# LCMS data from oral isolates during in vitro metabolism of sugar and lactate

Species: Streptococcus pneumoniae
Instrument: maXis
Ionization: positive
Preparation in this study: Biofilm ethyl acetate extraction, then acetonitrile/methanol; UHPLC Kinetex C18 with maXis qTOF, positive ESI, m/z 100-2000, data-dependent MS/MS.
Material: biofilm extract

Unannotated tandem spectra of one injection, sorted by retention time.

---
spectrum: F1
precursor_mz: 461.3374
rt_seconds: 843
peaks:
- {mz: 107.087, relInt: 6}
- {mz: 148.002, relInt: 5}
- {mz: 177.053, relInt: 5}
- {mz: 190.925, relInt: 4}
- {mz: 191.933, relInt: 5}
- {mz: 195.057, relInt: 7}
- {mz: 237.229, relInt: 5}
- {mz: 306.225, relInt: 5}
- {mz: 318.223, relInt: 4}
- {mz: 390.981, relInt: 5}
- {mz: 418.316, relInt: 5}
- {mz: 419.322, relInt: 4}
- {mz: 421.340, relInt: 8}
- {mz: 443.255, relInt: 5}
- {mz: 459.324, relInt: 9}
- {mz: 459.360, relInt: 7}
- {mz: 459.428, relInt: 7}
- {mz: 461.340, relInt: 100}

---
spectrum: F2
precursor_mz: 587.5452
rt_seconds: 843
peaks:
- {mz: 133.103, relInt: 12}
- {mz: 150.128, relInt: 83}
- {mz: 151.132, relInt: 17}
- {mz: 157.099, relInt: 14}
- {mz: 171.126, relInt: 12}
- {mz: 172.116, relInt: 14}
- {mz: 321.133, relInt: 14}
- {mz: 511.377, relInt: 14}
- {mz: 549.379, relInt: 12}
- {mz: 584.411, relInt: 13}
- {mz: 584.505, relInt: 15}
- {mz: 584.539, relInt: 18}
- {mz: 585.419, relInt: 26}
- {mz: 585.455, relInt: 27}
- {mz: 585.492, relInt: 16}
- {mz: 585.505, relInt: 12}
- {mz: 585.608, relInt: 15}
- {mz: 587.545, relInt: 100}

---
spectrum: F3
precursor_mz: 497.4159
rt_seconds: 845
peaks:
- {mz: 177.055, relInt: 2}
- {mz: 187.146, relInt: 2}
- {mz: 203.106, relInt: 2}
- {mz: 226.956, relInt: 5}
- {mz: 368.249, relInt: 2}
- {mz: 405.909, relInt: 2}
- {mz: 454.329, relInt: 3}
- {mz: 455.327, relInt: 4}
- {mz: 456.343, relInt: 3}
- {mz: 457.341, relInt: 5}
- {mz: 459.217, relInt: 2}
- {mz: 459.352, relInt: 6}
- {mz: 494.471, relInt: 8}
- {mz: 494.562, relInt: 4}
- {mz: 495.401, relInt: 6}
- {mz: 495.475, relInt: 13}
- {mz: 495.560, relInt: 3}
- {mz: 497.416, relInt: 100}

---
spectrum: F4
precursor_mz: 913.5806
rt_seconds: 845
peaks:
- {mz: 145.047, relInt: 5}
- {mz: 150.127, relInt: 18}
- {mz: 217.109, relInt: 9}
- {mz: 336.218, relInt: 6}
- {mz: 409.349, relInt: 6}
- {mz: 631.322, relInt: 10}
- {mz: 657.338, relInt: 14}
- {mz: 659.359, relInt: 6}
- {mz: 660.377, relInt: 8}
- {mz: 661.404, relInt: 6}
- {mz: 686.384, relInt: 6}
- {mz: 751.537, relInt: 8}
- {mz: 795.762, relInt: 6}
- {mz: 855.705, relInt: 8}
- {mz: 909.722, relInt: 12}
- {mz: 911.530, relInt: 5}
- {mz: 911.736, relInt: 5}
- {mz: 913.590, relInt: 100}

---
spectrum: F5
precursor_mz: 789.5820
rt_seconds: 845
peaks:
- {mz: 150.124, relInt: 28}
- {mz: 150.168, relInt: 8}
- {mz: 151.133, relInt: 10}
- {mz: 164.143, relInt: 13}
- {mz: 173.078, relInt: 8}
- {mz: 176.113, relInt: 8}
- {mz: 184.072, relInt: 9}
- {mz: 194.997, relInt: 8}
- {mz: 217.106, relInt: 12}
- {mz: 222.049, relInt: 8}
- {mz: 243.064, relInt: 8}
- {mz: 261.126, relInt: 8}
- {mz: 365.141, relInt: 9}
- {mz: 749.591, relInt: 18}
- {mz: 785.549, relInt: 8}
- {mz: 787.577, relInt: 16}
- {mz: 787.670, relInt: 12}
- {mz: 789.581, relInt: 100}

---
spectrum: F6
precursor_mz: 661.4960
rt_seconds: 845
peaks:
- {mz: 122.103, relInt: 22}
- {mz: 135.117, relInt: 17}
- {mz: 150.127, relInt: 100}
- {mz: 151.129, relInt: 21}
- {mz: 338.228, relInt: 16}
- {mz: 359.218, relInt: 23}
- {mz: 373.212, relInt: 22}
- {mz: 541.457, relInt: 31}
- {mz: 542.459, relInt: 29}
- {mz: 601.477, relInt: 37}
- {mz: 602.488, relInt: 18}
- {mz: 658.472, relInt: 17}
- {mz: 658.595, relInt: 24}
- {mz: 659.432, relInt: 51}
- {mz: 659.494, relInt: 43}
- {mz: 659.578, relInt: 21}
- {mz: 659.626, relInt: 18}
- {mz: 661.495, relInt: 77}

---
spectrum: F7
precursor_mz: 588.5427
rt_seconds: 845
peaks:
- {mz: 150.127, relInt: 100}
- {mz: 157.098, relInt: 37}
- {mz: 158.970, relInt: 20}
- {mz: 165.089, relInt: 62}
- {mz: 167.993, relInt: 16}
- {mz: 215.184, relInt: 17}
- {mz: 315.007, relInt: 16}
- {mz: 423.354, relInt: 18}
- {mz: 485.361, relInt: 21}
- {mz: 547.493, relInt: 17}
- {mz: 584.507, relInt: 17}
- {mz: 585.301, relInt: 17}
- {mz: 585.461, relInt: 25}
- {mz: 585.539, relInt: 39}
- {mz: 586.376, relInt: 16}
- {mz: 586.446, relInt: 28}
- {mz: 586.490, relInt: 20}
- {mz: 586.537, relInt: 33}

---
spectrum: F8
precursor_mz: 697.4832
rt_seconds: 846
peaks:
- {mz: 136.112, relInt: 21}
- {mz: 150.128, relInt: 38}
- {mz: 151.124, relInt: 7}
- {mz: 162.094, relInt: 7}
- {mz: 173.073, relInt: 7}
- {mz: 211.209, relInt: 10}
- {mz: 223.088, relInt: 7}
- {mz: 313.279, relInt: 9}
- {mz: 441.242, relInt: 8}
- {mz: 469.277, relInt: 8}
- {mz: 515.406, relInt: 6}
- {mz: 632.471, relInt: 6}
- {mz: 694.438, relInt: 8}
- {mz: 694.474, relInt: 10}
- {mz: 694.583, relInt: 8}
- {mz: 694.626, relInt: 9}
- {mz: 695.626, relInt: 10}
- {mz: 697.484, relInt: 100}

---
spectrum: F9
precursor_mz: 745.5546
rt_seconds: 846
peaks:
- {mz: 135.022, relInt: 5}
- {mz: 150.128, relInt: 39}
- {mz: 151.128, relInt: 7}
- {mz: 173.080, relInt: 7}
- {mz: 174.148, relInt: 5}
- {mz: 441.216, relInt: 4}
- {mz: 469.178, relInt: 5}
- {mz: 587.528, relInt: 5}
- {mz: 674.604, relInt: 6}
- {mz: 675.605, relInt: 14}
- {mz: 679.537, relInt: 5}
- {mz: 743.464, relInt: 8}
- {mz: 743.525, relInt: 8}
- {mz: 743.562, relInt: 7}
- {mz: 743.612, relInt: 5}
- {mz: 743.646, relInt: 5}
- {mz: 743.719, relInt: 5}
- {mz: 745.558, relInt: 100}

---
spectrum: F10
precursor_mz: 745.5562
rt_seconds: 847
peaks:
- {mz: 150.128, relInt: 90}
- {mz: 151.154, relInt: 8}
- {mz: 173.074, relInt: 9}
- {mz: 181.081, relInt: 7}
- {mz: 375.321, relInt: 8}
- {mz: 490.344, relInt: 7}
- {mz: 494.265, relInt: 8}
- {mz: 611.998, relInt: 9}
- {mz: 627.502, relInt: 10}
- {mz: 628.486, relInt: 8}
- {mz: 675.604, relInt: 20}
- {mz: 709.384, relInt: 10}
- {mz: 742.469, relInt: 10}
- {mz: 742.565, relInt: 8}
- {mz: 743.526, relInt: 19}
- {mz: 743.562, relInt: 13}
- {mz: 743.654, relInt: 16}
- {mz: 745.557, relInt: 100}

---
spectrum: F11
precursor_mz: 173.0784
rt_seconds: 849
peaks:
- {mz: 121.089, relInt: 8}
- {mz: 134.094, relInt: 10}
- {mz: 135.100, relInt: 10}
- {mz: 158.098, relInt: 7}
- {mz: 159.092, relInt: 11}
- {mz: 160.097, relInt: 10}
- {mz: 173.079, relInt: 100}

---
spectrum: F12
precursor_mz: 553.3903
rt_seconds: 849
peaks:
- {mz: 287.241, relInt: 10}
- {mz: 298.267, relInt: 13}
- {mz: 298.338, relInt: 9}
- {mz: 310.312, relInt: 20}
- {mz: 341.140, relInt: 9}
- {mz: 341.364, relInt: 9}
- {mz: 411.300, relInt: 9}
- {mz: 512.400, relInt: 13}
- {mz: 513.407, relInt: 13}
- {mz: 538.508, relInt: 13}
- {mz: 550.441, relInt: 9}
- {mz: 550.526, relInt: 28}
- {mz: 550.627, relInt: 65}
- {mz: 551.383, relInt: 18}
- {mz: 551.507, relInt: 11}
- {mz: 551.546, relInt: 14}
- {mz: 551.631, relInt: 87}
- {mz: 553.393, relInt: 100}

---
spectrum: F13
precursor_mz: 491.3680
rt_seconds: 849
peaks:
- {mz: 167.993, relInt: 37}
- {mz: 168.994, relInt: 7}
- {mz: 177.113, relInt: 5}
- {mz: 210.155, relInt: 5}
- {mz: 224.082, relInt: 5}
- {mz: 235.149, relInt: 6}
- {mz: 267.093, relInt: 6}
- {mz: 312.202, relInt: 6}
- {mz: 353.243, relInt: 5}
- {mz: 362.285, relInt: 5}
- {mz: 447.352, relInt: 11}
- {mz: 451.340, relInt: 7}
- {mz: 453.266, relInt: 6}
- {mz: 453.376, relInt: 6}
- {mz: 488.407, relInt: 7}
- {mz: 488.820, relInt: 7}
- {mz: 489.427, relInt: 23}
- {mz: 491.370, relInt: 100}

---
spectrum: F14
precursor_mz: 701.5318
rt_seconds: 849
peaks:
- {mz: 136.116, relInt: 9}
- {mz: 150.128, relInt: 68}
- {mz: 167.990, relInt: 6}
- {mz: 172.114, relInt: 6}
- {mz: 203.114, relInt: 6}
- {mz: 217.104, relInt: 40}
- {mz: 218.103, relInt: 12}
- {mz: 226.946, relInt: 9}
- {mz: 359.227, relInt: 8}
- {mz: 475.506, relInt: 6}
- {mz: 629.451, relInt: 6}
- {mz: 633.550, relInt: 9}
- {mz: 636.516, relInt: 6}
- {mz: 644.505, relInt: 6}
- {mz: 698.581, relInt: 7}
- {mz: 699.480, relInt: 16}
- {mz: 699.582, relInt: 6}
- {mz: 701.533, relInt: 100}

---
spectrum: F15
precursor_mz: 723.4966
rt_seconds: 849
peaks:
- {mz: 135.103, relInt: 37}
- {mz: 136.114, relInt: 41}
- {mz: 150.128, relInt: 100}
- {mz: 151.131, relInt: 42}
- {mz: 173.081, relInt: 33}
- {mz: 253.199, relInt: 23}
- {mz: 267.174, relInt: 20}
- {mz: 329.100, relInt: 21}
- {mz: 577.397, relInt: 17}
- {mz: 686.439, relInt: 25}
- {mz: 719.510, relInt: 35}
- {mz: 720.576, relInt: 30}
- {mz: 720.643, relInt: 26}
- {mz: 720.808, relInt: 25}
- {mz: 721.407, relInt: 21}
- {mz: 721.512, relInt: 39}
- {mz: 721.539, relInt: 43}
- {mz: 723.497, relInt: 84}

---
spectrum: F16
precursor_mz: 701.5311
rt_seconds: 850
peaks:
- {mz: 150.128, relInt: 54}
- {mz: 184.075, relInt: 12}
- {mz: 206.010, relInt: 25}
- {mz: 217.106, relInt: 24}
- {mz: 226.950, relInt: 12}
- {mz: 379.153, relInt: 22}
- {mz: 380.155, relInt: 9}
- {mz: 381.158, relInt: 10}
- {mz: 430.910, relInt: 14}
- {mz: 513.426, relInt: 10}
- {mz: 633.512, relInt: 14}
- {mz: 663.363, relInt: 10}
- {mz: 687.503, relInt: 9}
- {mz: 697.642, relInt: 10}
- {mz: 698.503, relInt: 9}
- {mz: 699.482, relInt: 13}
- {mz: 699.619, relInt: 10}
- {mz: 701.530, relInt: 100}

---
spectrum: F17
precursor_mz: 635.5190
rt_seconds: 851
peaks:
- {mz: 122.105, relInt: 10}
- {mz: 145.099, relInt: 10}
- {mz: 150.127, relInt: 100}
- {mz: 151.129, relInt: 10}
- {mz: 164.143, relInt: 14}
- {mz: 259.248, relInt: 10}
- {mz: 273.203, relInt: 10}
- {mz: 281.185, relInt: 9}
- {mz: 323.269, relInt: 10}
- {mz: 329.223, relInt: 9}
- {mz: 335.257, relInt: 19}
- {mz: 336.263, relInt: 15}
- {mz: 430.915, relInt: 20}
- {mz: 597.426, relInt: 13}
- {mz: 632.472, relInt: 19}
- {mz: 633.471, relInt: 51}
- {mz: 633.554, relInt: 20}
- {mz: 635.520, relInt: 90}

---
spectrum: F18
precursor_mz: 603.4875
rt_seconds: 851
peaks:
- {mz: 150.127, relInt: 93}
- {mz: 151.130, relInt: 44}
- {mz: 172.119, relInt: 14}
- {mz: 174.091, relInt: 14}
- {mz: 205.096, relInt: 14}
- {mz: 216.131, relInt: 14}
- {mz: 226.954, relInt: 16}
- {mz: 308.108, relInt: 25}
- {mz: 318.187, relInt: 13}
- {mz: 435.279, relInt: 15}
- {mz: 587.483, relInt: 16}
- {mz: 600.442, relInt: 30}
- {mz: 600.486, relInt: 29}
- {mz: 600.546, relInt: 20}
- {mz: 600.631, relInt: 13}
- {mz: 601.458, relInt: 79}
- {mz: 601.536, relInt: 46}
- {mz: 603.495, relInt: 100}

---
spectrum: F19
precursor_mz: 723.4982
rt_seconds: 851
peaks:
- {mz: 109.086, relInt: 12}
- {mz: 135.003, relInt: 13}
- {mz: 142.059, relInt: 12}
- {mz: 150.127, relInt: 100}
- {mz: 151.132, relInt: 13}
- {mz: 156.140, relInt: 12}
- {mz: 350.224, relInt: 12}
- {mz: 437.204, relInt: 14}
- {mz: 556.867, relInt: 11}
- {mz: 557.492, relInt: 12}
- {mz: 643.388, relInt: 11}
- {mz: 680.367, relInt: 11}
- {mz: 719.486, relInt: 17}
- {mz: 719.628, relInt: 12}
- {mz: 719.818, relInt: 16}
- {mz: 721.512, relInt: 20}
- {mz: 721.618, relInt: 24}
- {mz: 723.506, relInt: 47}

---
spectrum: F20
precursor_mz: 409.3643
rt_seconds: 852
peaks:
- {mz: 109.098, relInt: 3}
- {mz: 123.119, relInt: 3}
- {mz: 135.003, relInt: 7}
- {mz: 145.106, relInt: 3}
- {mz: 147.116, relInt: 3}
- {mz: 198.150, relInt: 3}
- {mz: 202.168, relInt: 3}
- {mz: 256.222, relInt: 3}
- {mz: 269.230, relInt: 3}
- {mz: 271.245, relInt: 3}
- {mz: 282.311, relInt: 3}
- {mz: 283.238, relInt: 3}
- {mz: 310.267, relInt: 3}
- {mz: 342.273, relInt: 3}
- {mz: 394.346, relInt: 4}
- {mz: 404.939, relInt: 3}
- {mz: 407.342, relInt: 13}
- {mz: 409.363, relInt: 100}

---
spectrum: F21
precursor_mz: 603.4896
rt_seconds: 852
peaks:
- {mz: 136.111, relInt: 16}
- {mz: 150.126, relInt: 100}
- {mz: 161.133, relInt: 18}
- {mz: 173.081, relInt: 16}
- {mz: 192.126, relInt: 15}
- {mz: 221.222, relInt: 15}
- {mz: 253.201, relInt: 14}
- {mz: 297.216, relInt: 14}
- {mz: 308.117, relInt: 22}
- {mz: 343.231, relInt: 14}
- {mz: 529.356, relInt: 15}
- {mz: 600.447, relInt: 16}
- {mz: 600.492, relInt: 18}
- {mz: 600.541, relInt: 25}
- {mz: 601.462, relInt: 82}
- {mz: 601.532, relInt: 35}
- {mz: 601.717, relInt: 16}
- {mz: 603.485, relInt: 74}

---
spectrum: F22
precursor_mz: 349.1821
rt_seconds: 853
peaks:
- {mz: 150.126, relInt: 6}
- {mz: 152.034, relInt: 8}
- {mz: 236.925, relInt: 7}
- {mz: 240.094, relInt: 3}
- {mz: 271.099, relInt: 6}
- {mz: 344.759, relInt: 3}
- {mz: 347.200, relInt: 7}
- {mz: 347.250, relInt: 4}
- {mz: 347.344, relInt: 5}
- {mz: 349.183, relInt: 100}

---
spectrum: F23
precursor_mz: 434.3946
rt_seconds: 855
peaks:
- {mz: 109.098, relInt: 16}
- {mz: 145.101, relInt: 12}
- {mz: 167.992, relInt: 33}
- {mz: 169.987, relInt: 12}
- {mz: 184.885, relInt: 12}
- {mz: 185.131, relInt: 14}
- {mz: 197.062, relInt: 13}
- {mz: 241.159, relInt: 15}
- {mz: 267.272, relInt: 15}
- {mz: 298.160, relInt: 13}
- {mz: 390.372, relInt: 67}
- {mz: 391.377, relInt: 100}
- {mz: 392.381, relInt: 12}
- {mz: 431.343, relInt: 17}
- {mz: 432.270, relInt: 13}
- {mz: 432.299, relInt: 12}
- {mz: 432.372, relInt: 18}
- {mz: 434.391, relInt: 62}

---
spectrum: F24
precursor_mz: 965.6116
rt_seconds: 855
peaks:
- {mz: 136.014, relInt: 15}
- {mz: 172.115, relInt: 18}
- {mz: 216.924, relInt: 14}
- {mz: 226.181, relInt: 13}
- {mz: 226.957, relInt: 19}
- {mz: 471.128, relInt: 14}
- {mz: 489.247, relInt: 13}
- {mz: 523.327, relInt: 13}
- {mz: 599.415, relInt: 13}
- {mz: 600.199, relInt: 14}
- {mz: 632.558, relInt: 20}
- {mz: 683.367, relInt: 17}
- {mz: 684.337, relInt: 23}
- {mz: 803.563, relInt: 12}
- {mz: 813.447, relInt: 12}
- {mz: 961.658, relInt: 16}
- {mz: 963.917, relInt: 13}
- {mz: 965.623, relInt: 100}

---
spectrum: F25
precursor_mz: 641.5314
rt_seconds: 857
peaks:
- {mz: 150.127, relInt: 69}
- {mz: 151.133, relInt: 14}
- {mz: 288.237, relInt: 11}
- {mz: 311.197, relInt: 12}
- {mz: 357.207, relInt: 17}
- {mz: 359.220, relInt: 25}
- {mz: 449.325, relInt: 11}
- {mz: 598.450, relInt: 14}
- {mz: 599.502, relInt: 11}
- {mz: 600.471, relInt: 12}
- {mz: 601.481, relInt: 15}
- {mz: 613.462, relInt: 11}
- {mz: 638.564, relInt: 11}
- {mz: 638.651, relInt: 15}
- {mz: 639.399, relInt: 21}
- {mz: 639.478, relInt: 20}
- {mz: 639.529, relInt: 36}
- {mz: 641.530, relInt: 100}

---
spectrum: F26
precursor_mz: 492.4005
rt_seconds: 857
peaks:
- {mz: 150.128, relInt: 6}
- {mz: 167.991, relInt: 25}
- {mz: 255.932, relInt: 7}
- {mz: 297.243, relInt: 6}
- {mz: 310.311, relInt: 41}
- {mz: 311.316, relInt: 12}
- {mz: 312.315, relInt: 6}
- {mz: 448.367, relInt: 6}
- {mz: 449.374, relInt: 6}
- {mz: 450.334, relInt: 6}
- {mz: 452.399, relInt: 6}
- {mz: 453.299, relInt: 6}
- {mz: 464.289, relInt: 7}
- {mz: 489.409, relInt: 15}
- {mz: 490.313, relInt: 22}
- {mz: 490.435, relInt: 23}
- {mz: 490.543, relInt: 7}
- {mz: 492.403, relInt: 100}

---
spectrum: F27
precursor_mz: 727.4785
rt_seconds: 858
peaks:
- {mz: 135.106, relInt: 20}
- {mz: 136.119, relInt: 11}
- {mz: 150.127, relInt: 79}
- {mz: 151.134, relInt: 13}
- {mz: 215.178, relInt: 11}
- {mz: 221.181, relInt: 11}
- {mz: 228.191, relInt: 10}
- {mz: 349.189, relInt: 10}
- {mz: 357.012, relInt: 10}
- {mz: 511.379, relInt: 11}
- {mz: 660.646, relInt: 10}
- {mz: 671.513, relInt: 13}
- {mz: 685.419, relInt: 11}
- {mz: 723.525, relInt: 15}
- {mz: 724.568, relInt: 20}
- {mz: 725.559, relInt: 17}
- {mz: 725.620, relInt: 18}
- {mz: 727.478, relInt: 100}

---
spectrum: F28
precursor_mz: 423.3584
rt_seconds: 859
peaks:
- {mz: 119.085, relInt: 15}
- {mz: 134.107, relInt: 16}
- {mz: 135.078, relInt: 14}
- {mz: 146.828, relInt: 19}
- {mz: 151.152, relInt: 15}
- {mz: 162.049, relInt: 15}
- {mz: 165.164, relInt: 15}
- {mz: 187.108, relInt: 15}
- {mz: 223.168, relInt: 15}
- {mz: 226.948, relInt: 17}
- {mz: 267.207, relInt: 18}
- {mz: 281.235, relInt: 16}
- {mz: 310.260, relInt: 17}
- {mz: 403.359, relInt: 15}
- {mz: 405.357, relInt: 22}
- {mz: 421.232, relInt: 24}
- {mz: 421.345, relInt: 49}
- {mz: 423.362, relInt: 100}

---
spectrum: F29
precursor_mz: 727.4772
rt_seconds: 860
peaks:
- {mz: 132.981, relInt: 12}
- {mz: 135.105, relInt: 38}
- {mz: 136.113, relInt: 46}
- {mz: 150.127, relInt: 100}
- {mz: 151.131, relInt: 27}
- {mz: 226.956, relInt: 10}
- {mz: 310.173, relInt: 12}
- {mz: 481.103, relInt: 11}
- {mz: 667.616, relInt: 11}
- {mz: 669.490, relInt: 11}
- {mz: 671.520, relInt: 17}
- {mz: 685.449, relInt: 12}
- {mz: 723.534, relInt: 10}
- {mz: 724.604, relInt: 11}
- {mz: 724.652, relInt: 13}
- {mz: 725.575, relInt: 13}
- {mz: 725.665, relInt: 16}
- {mz: 727.479, relInt: 80}

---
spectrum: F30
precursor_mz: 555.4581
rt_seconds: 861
peaks:
- {mz: 136.111, relInt: 2}
- {mz: 150.129, relInt: 3}
- {mz: 215.082, relInt: 2}
- {mz: 226.948, relInt: 5}
- {mz: 282.974, relInt: 2}
- {mz: 283.265, relInt: 2}
- {mz: 295.243, relInt: 2}
- {mz: 512.399, relInt: 3}
- {mz: 513.418, relInt: 3}
- {mz: 515.208, relInt: 2}
- {mz: 515.424, relInt: 2}
- {mz: 526.440, relInt: 2}
- {mz: 539.603, relInt: 2}
- {mz: 552.537, relInt: 5}
- {mz: 552.631, relInt: 3}
- {mz: 553.401, relInt: 11}
- {mz: 553.455, relInt: 3}
- {mz: 555.459, relInt: 100}
